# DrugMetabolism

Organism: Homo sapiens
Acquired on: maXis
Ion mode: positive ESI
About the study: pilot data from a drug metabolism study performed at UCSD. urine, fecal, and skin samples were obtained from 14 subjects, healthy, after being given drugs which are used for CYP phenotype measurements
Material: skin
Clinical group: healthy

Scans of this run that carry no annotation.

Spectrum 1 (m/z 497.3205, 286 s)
89.055 7
99.114 2
111.114 2
113.129 2
125.132 2
133.085 9
155.102 2
166.092 2
177.109 7
221.138 1
279.207 2
327.204 4
333.147 1
339.205 1
395.226 1
486.328 2
486.835 2
494.310 4
494.816 2
495.309 3
495.384 3
497.323 100

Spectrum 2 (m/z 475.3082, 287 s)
473.345 100
475.306 51

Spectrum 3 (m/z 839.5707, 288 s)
80.049 1
89.055 3
124.076 1
133.081 4
144.078 1
177.111 4
210.114 1
221.143 1
237.143 1
254.148 1
283.264 9
284.268 1
287.173 1
298.170 1
340.209 1
802.948 1
818.584 1
835.613 1
836.497 1
836.619 2
837.509 1
839.570 100

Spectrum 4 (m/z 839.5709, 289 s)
87.039 1
89.055 1
133.083 1
166.087 1
177.106 1
188.101 1
221.146 1
265.173 1
283.263 3
284.261 1
367.874 1
580.761 1
732.389 1
834.898 1
835.093 1
835.489 1
835.613 2
836.557 1
836.634 1
837.530 1
839.570 100

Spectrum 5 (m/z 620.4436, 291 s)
89.054 2
124.078 2
133.084 2
177.111 2
283.264 6
455.987 3
477.994 2
540.005 7
558.018 2
620.443 100

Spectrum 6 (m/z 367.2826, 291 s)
159.117 3
215.178 2
241.195 2
327.089 2
365.136 43
365.272 2
367.282 100

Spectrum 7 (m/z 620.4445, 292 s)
133.084 2
283.265 3
477.987 2
540.005 6
558.018 2
620.442 100

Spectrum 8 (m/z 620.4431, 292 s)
477.988 3
540.005 10
558.016 4
620.442 100

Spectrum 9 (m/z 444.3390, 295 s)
179.067 3
259.035 2
315.096 3
333.106 2
389.173 8
444.338 100

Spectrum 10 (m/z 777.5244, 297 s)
355.283 82
356.285 16
445.234 100
446.236 24
447.237 5

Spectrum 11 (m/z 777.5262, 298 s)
355.284 87
356.287 21
389.170 9
445.234 100
446.236 19
447.237 9
774.968 4
775.439 4
775.486 7
777.537 5

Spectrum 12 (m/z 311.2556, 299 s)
76.035 2
110.061 2
120.084 2
125.132 2
135.044 7
155.119 1
161.094 13
169.119 2
171.063 1
173.028 2
177.050 3
203.107 2
239.245 1
251.018 2
252.163 2
263.197 2
266.285 2
266.993 1
295.249 1
297.253 1
309.255 2
311.257 100

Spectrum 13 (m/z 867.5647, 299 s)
199.126 1
255.234 2
256.233 1
283.265 2
445.233 4
446.234 1
447.243 1
639.365 1
863.532 1
863.612 2
864.545 1
864.605 1
864.642 1
865.493 1
865.557 1
865.614 1
867.564 100

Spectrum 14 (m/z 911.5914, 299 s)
89.055 1
131.070 1
255.232 1
284.265 1
385.207 1
445.230 2
446.289 1
465.257 1
477.329 1
524.454 1
569.325 1
625.344 1
897.495 1
907.532 1
907.613 2
908.557 2
908.639 1
909.249 1
909.527 1
909.605 1
909.641 1
911.591 100

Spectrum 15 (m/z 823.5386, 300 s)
255.232 1
256.234 1
283.268 1
399.308 1
819.316 1
819.481 1
819.588 1
820.580 1
823.538 100

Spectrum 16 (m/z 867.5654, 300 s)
255.234 2
256.233 1
283.268 1
334.951 1
337.108 1
445.232 2
446.240 1
649.383 1
699.222 1
863.369 1
863.514 1
863.553 1
863.612 1
863.845 1
864.501 1
864.599 1
864.778 1
865.467 1
865.546 1
867.565 100

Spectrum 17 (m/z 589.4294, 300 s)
81.068 1
133.083 1
168.105 1
173.094 1
204.070 1
216.876 1
227.134 1
311.296 1
337.107 1
338.106 1
409.342 3
410.352 2
443.287 1
509.408 1
515.007 1
561.214 1
586.039 1
587.066 1
587.324 1
587.361 2
587.462 1
589.428 100

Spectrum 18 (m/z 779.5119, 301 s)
133.084 1
177.111 1
255.232 1
256.236 1
311.295 1
775.564 1
776.560 1
777.533 2
779.512 100

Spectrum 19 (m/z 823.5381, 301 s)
89.055 1
133.083 1
255.239 1
256.232 1
283.263 1
399.312 1
400.310 1
805.193 1
819.487 1
819.578 2
819.655 1
820.530 1
820.605 1
821.532 1
823.538 100

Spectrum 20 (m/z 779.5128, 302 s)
89.056 1
133.086 1
166.087 1
177.111 1
221.138 1
255.232 1
256.237 1
283.266 2
311.295 2
445.230 1
551.301 1
775.129 1
775.466 2
775.554 1
775.622 1
775.802 1
776.445 1
777.445 1
777.521 1
777.772 1
777.988 1
779.512 100

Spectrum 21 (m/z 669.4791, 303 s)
89.055 11
133.083 7
177.109 6
255.232 100
256.235 18
257.241 4
669.476 12

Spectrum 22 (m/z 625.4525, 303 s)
133.084 4
255.232 49
256.235 8
540.006 6
622.028 100
623.032 24

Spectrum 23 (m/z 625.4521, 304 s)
255.232 33
256.235 7
540.006 5
622.028 100
623.031 23

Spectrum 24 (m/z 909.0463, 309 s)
89.057 11
113.057 7
124.074 6
131.068 7
133.081 16
155.101 6
168.109 7
177.113 16
188.103 8
190.118 6
203.053 19
232.129 6
265.164 12
311.294 56
312.296 18
333.145 18
597.415 14
905.550 13
906.521 6
907.114 7
907.305 14
909.043 100

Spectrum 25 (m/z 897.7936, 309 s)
87.039 9
89.056 16
102.062 9
124.079 11
133.082 30
146.097 8
159.100 7
168.107 7
177.109 14
188.103 8
219.120 9
221.130 7
243.149 6
265.167 8
283.264 11
309.193 6
311.294 100
312.298 22
585.386 6
893.547 6
895.541 9
897.784 92

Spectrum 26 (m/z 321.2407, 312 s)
85.095 2
98.980 3
107.081 3
111.117 3
121.096 4
149.092 2
149.132 2
155.140 1
175.147 1
186.132 1
191.069 2
214.182 2
221.153 3
238.130 3
249.185 2
264.204 2
277.213 2
280.155 2
305.141 2
319.220 4
319.295 3
321.239 100

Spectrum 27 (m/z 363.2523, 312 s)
87.040 2
109.099 2
111.113 2
133.102 2
151.095 6
163.125 2
163.146 3
208.022 2
213.144 3
232.080 6
243.100 3
244.104 3
245.028 2
250.085 2
255.230 8
317.215 2
319.219 3
321.247 2
334.187 3
361.239 3
361.281 4
363.251 100

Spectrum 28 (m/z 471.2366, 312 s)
143.109 1
171.114 1
178.129 1
195.115 1
195.177 1
215.122 1
227.129 1
237.184 1
261.186 1
281.222 1
281.251 1
327.289 2
380.374 1
391.341 1
392.279 1
435.322 1
451.347 2
453.349 1
455.211 1
468.306 1
469.325 3
471.236 100

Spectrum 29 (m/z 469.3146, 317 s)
83.086 1
89.056 5
99.073 2
123.115 1
133.087 2
177.110 5
195.122 11
196.122 2
210.156 1
285.278 2
332.288 1
391.342 27
392.351 6
411.330 3
435.381 2
450.178 1
451.318 2
452.324 1
453.348 1
466.331 3
467.332 2
469.315 100

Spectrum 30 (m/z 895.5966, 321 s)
283.269 1
284.268 1
559.289 1
891.565 1
891.638 1
892.562 5
893.064 4
893.575 8
894.078 1
895.596 100

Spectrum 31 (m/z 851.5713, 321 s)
283.263 1
847.613 1
848.014 1
848.540 19
849.039 17
849.542 11
850.042 4
851.569 100

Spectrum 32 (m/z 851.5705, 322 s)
283.264 1
284.267 1
847.620 1
848.538 8
849.042 8
849.545 6
850.049 1
851.570 100

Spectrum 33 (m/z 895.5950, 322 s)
89.056 1
284.267 1
443.313 1
477.388 1
559.283 2
560.280 1
639.342 1
656.531 1
805.513 2
854.396 1
891.565 2
891.607 2
892.085 1
892.567 6
893.049 3
893.577 26
894.073 3
895.595 100

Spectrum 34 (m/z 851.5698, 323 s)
283.264 2
284.267 2
847.598 1
848.544 8
849.034 4
849.552 33
850.048 2
851.569 100

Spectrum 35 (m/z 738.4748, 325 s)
177.111 3
283.266 11
284.268 2
734.783 2
735.393 3
735.523 42
735.999 10
736.397 2
736.523 21
738.474 100

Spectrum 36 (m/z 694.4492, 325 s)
89.056 3
133.083 4
166.087 1
177.111 4
188.102 1
221.139 2
283.264 9
284.265 1
311.297 1
690.760 2
691.102 2
691.366 13
691.497 30
691.970 8
692.372 4
692.497 17
694.448 100

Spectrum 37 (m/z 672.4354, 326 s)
89.055 3
133.084 6
166.090 2
177.113 2
221.141 1
265.168 1
283.263 11
284.266 1
311.295 1
343.321 1
344.256 1
347.251 1
589.428 5
590.434 3
591.433 1
653.481 1
661.443 1
669.509 2
669.957 6
670.459 6
670.505 3
672.434 100

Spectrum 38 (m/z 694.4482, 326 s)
283.265 6
691.366 60
691.498 100
691.971 9
692.372 23
692.499 51
694.447 99

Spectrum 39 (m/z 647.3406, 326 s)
89.055 2
117.088 1
133.081 2
134.085 1
144.074 1
166.086 1
177.111 2
188.101 1
210.113 1
221.136 1
265.167 1
311.293 2
337.106 3
371.231 1
527.391 3
528.403 1
567.396 1
567.443 1
645.279 1
645.432 1
645.465 1
647.341 100

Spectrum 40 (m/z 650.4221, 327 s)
283.263 4
337.105 7
647.341 100
647.470 87
647.942 4
648.344 38
648.472 40
650.421 95

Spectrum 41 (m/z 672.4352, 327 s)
89.056 2
133.084 5
177.112 3
221.135 2
254.141 1
283.263 6
421.243 1
589.430 20
590.429 9
591.430 2
639.928 1
657.376 1
661.437 1
669.464 1
669.514 3
669.953 7
670.463 4
670.511 4
672.435 100

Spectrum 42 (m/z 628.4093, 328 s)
89.055 4
117.089 1
133.084 4
166.089 1
177.112 3
199.126 1
221.138 2
283.261 3
284.272 1
299.294 1
311.294 1
415.261 1
545.402 20
546.406 8
547.407 1
609.456 1
617.414 1
625.491 1
625.933 4
626.428 3
626.483 3
628.408 100

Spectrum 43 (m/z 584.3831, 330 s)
89.055 3
133.082 2
144.076 1
155.094 1
177.113 2
178.112 1
221.143 1
232.127 1
283.262 1
461.271 1
501.382 3
502.379 1
569.322 1
573.395 1
581.393 2
581.459 2
581.904 2
582.403 1
582.470 1
584.381 100

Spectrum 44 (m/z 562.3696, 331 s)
559.419 64
560.421 27
562.369 100

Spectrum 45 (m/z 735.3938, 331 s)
133.088 1
201.159 1
291.205 1
311.302 1
337.102 1
393.207 1
615.438 4
616.448 1
634.461 1
655.499 2
656.506 1
731.466 1
731.518 1
732.476 1
732.532 1
733.438 1
733.506 5
733.604 1
735.393 100

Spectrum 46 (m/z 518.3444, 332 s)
85.095 3
89.055 5
210.115 3
309.279 5
515.393 59
516.393 29
516.844 5
518.343 100

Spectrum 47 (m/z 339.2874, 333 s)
337.105 100
339.289 85

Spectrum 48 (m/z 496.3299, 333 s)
89.055 5
95.082 2
133.082 5
146.082 2
175.151 2
177.110 2
221.136 2
235.055 1
276.161 2
277.214 2
373.226 2
374.219 2
375.223 2
434.414 2
441.218 3
471.193 2
481.371 1
493.345 6
494.352 2
494.418 3
494.567 2
496.332 100

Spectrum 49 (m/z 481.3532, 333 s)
89.056 2
124.114 1
135.047 1
155.129 1
176.082 1
188.095 1
195.147 2
197.110 1
207.130 1
215.121 1
339.287 7
340.291 2
377.219 1
407.315 2
436.272 1
443.347 2
461.336 1
464.375 1
478.324 1
478.358 4
479.346 6
481.354 100

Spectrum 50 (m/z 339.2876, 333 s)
337.106 100
339.286 35

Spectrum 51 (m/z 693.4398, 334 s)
131.067 2
135.069 2
173.131 2
178.125 3
204.153 2
213.786 2
227.154 2
276.161 2
283.251 2
311.296 15
345.233 2
365.142 7
494.814 2
618.336 2
636.371 2
660.915 3
689.475 4
690.475 7
690.964 5
691.368 28
691.470 13
693.440 100

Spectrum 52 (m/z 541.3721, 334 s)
133.087 1
156.105 1
175.134 1
177.002 1
253.189 1
262.266 1
283.270 2
289.218 1
313.165 1
344.255 1
349.261 1
383.341 1
427.317 1
483.329 1
497.265 1
497.316 1
498.292 1
538.341 9
538.849 5
539.352 1
539.381 2
541.371 100

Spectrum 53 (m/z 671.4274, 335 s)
89.057 4
133.083 3
175.096 3
177.107 2
188.110 3
311.297 9
312.301 3
333.180 2
557.407 1
589.428 4
590.430 2
660.940 3
661.463 2
667.793 3
668.124 3
668.407 2
668.449 2
668.524 3
668.951 7
669.412 5
669.454 6
671.425 100

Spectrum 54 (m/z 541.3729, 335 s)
89.053 1
133.099 1
135.074 1
163.134 1
173.145 1
176.126 1
235.132 1
312.293 1
377.207 1
427.317 1
484.352 1
497.258 1
497.288 2
538.340 17
538.401 2
538.837 8
539.216 1
539.347 7
539.397 2
539.485 1
539.847 2
541.370 100

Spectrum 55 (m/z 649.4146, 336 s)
311.297 10
337.105 73
338.108 17
646.457 13
646.937 5
647.449 9
649.414 100

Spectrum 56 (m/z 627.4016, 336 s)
115.073 2
133.082 3
177.110 3
189.114 2
277.181 2
284.256 2
311.298 11
312.305 2
342.702 2
423.374 2
542.013 2
560.041 2
622.022 4
623.030 3
624.031 26
624.348 3
624.452 3
624.924 6
625.039 4
625.431 5
625.497 2
627.400 100

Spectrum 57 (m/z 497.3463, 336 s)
87.074 1
151.100 1
171.131 1
199.151 1
233.156 1
339.284 1
381.277 2
413.326 1
419.300 2
437.346 1
441.234 1
450.981 1
454.195 1
473.192 1
481.381 2
483.362 1
494.306 1
494.341 3
494.571 2
494.811 3
495.348 6
497.348 100

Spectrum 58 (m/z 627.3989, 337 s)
133.081 5
156.092 3
166.087 2
186.125 2
189.115 2
311.296 11
312.301 5
313.242 2
313.308 2
333.957 2
443.378 2
616.910 3
617.409 2
623.027 4
624.032 39
624.339 3
624.454 2
624.928 7
625.036 6
625.364 3
625.435 3
627.401 100

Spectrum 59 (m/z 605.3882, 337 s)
80.051 2
89.059 2
123.111 2
133.089 2
135.041 6
161.096 2
177.164 2
311.295 13
312.297 2
365.132 3
365.761 2
411.364 3
432.316 2
451.262 2
469.348 2
505.299 2
597.587 2
602.436 11
602.906 4
603.393 6
603.439 8
605.387 100

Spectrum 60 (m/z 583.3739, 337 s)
89.056 3
101.051 2
102.065 1
177.115 2
188.107 3
211.143 1
217.141 1
232.128 1
311.294 9
311.952 1
313.216 1
313.299 2
317.161 1
365.279 1
381.388 1
391.056 2
566.456 2
580.431 2
580.487 2
581.324 4
581.385 4
583.374 100

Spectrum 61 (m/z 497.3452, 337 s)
137.079 1
145.101 1
188.100 1
189.116 2
193.121 1
203.114 1
257.251 1
280.267 2
292.187 1
326.298 1
351.271 1
363.281 1
398.332 1
481.380 2
494.309 5
494.395 1
494.569 2
494.826 2
495.339 7
495.421 1
495.824 1
497.346 100

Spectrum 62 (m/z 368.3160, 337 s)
137.056 5
141.122 5
148.959 7
161.130 7
165.151 4
173.973 5
200.165 8
200.992 6
203.020 5
235.029 5
263.236 5
280.264 5
296.293 5
298.274 4
322.281 8
326.252 6
326.308 40
327.304 10
346.035 5
366.140 32
366.197 4
368.317 100

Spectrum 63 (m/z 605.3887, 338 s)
135.043 27
166.127 2
177.115 3
311.293 15
312.302 4
364.336 3
395.368 3
443.367 2
444.348 2
451.263 12
452.278 3
583.001 3
585.309 4
587.454 3
601.897 3
602.035 2
602.375 3
602.429 8
602.472 5
603.247 2
603.430 13
605.391 100
